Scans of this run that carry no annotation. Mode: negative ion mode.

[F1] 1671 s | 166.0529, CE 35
tall (above 40% of base peak):
166.0529
medium (10-40%):
79.9558
short (below 10%):
68.9941,80.9637

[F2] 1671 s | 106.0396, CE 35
tall (above 40% of base peak):
106.0395
medium (10-40%):
65.0131
short (below 10%):
64.0179,64.9787

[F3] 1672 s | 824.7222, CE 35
tall (above 40% of base peak):
612.7932
medium (10-40%):
59.9174,195.8561,236.9483,400.8656,506.8288,572.2859,718.7636

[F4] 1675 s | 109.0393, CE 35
tall (above 40% of base peak):
54.9368,83.0488,100.9240,101.9211

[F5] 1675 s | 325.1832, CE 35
tall (above 40% of base peak):
325.1827
short (below 10%):
84.1115,183.0105

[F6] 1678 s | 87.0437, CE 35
tall (above 40% of base peak):
87.0436
short (below 10%):
55.9436,56.4986,60.5117

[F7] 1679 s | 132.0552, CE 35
tall (above 40% of base peak):
115.9191
medium (10-40%):
116.9191
short (below 10%):
65.0131,89.0963,99.9244,112.9840

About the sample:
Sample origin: Mus musculus
Mass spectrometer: Thermo Q Exactive Orbitrap
Material: placenta
Method: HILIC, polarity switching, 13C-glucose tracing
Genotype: Akita (diabetic dam)
Sample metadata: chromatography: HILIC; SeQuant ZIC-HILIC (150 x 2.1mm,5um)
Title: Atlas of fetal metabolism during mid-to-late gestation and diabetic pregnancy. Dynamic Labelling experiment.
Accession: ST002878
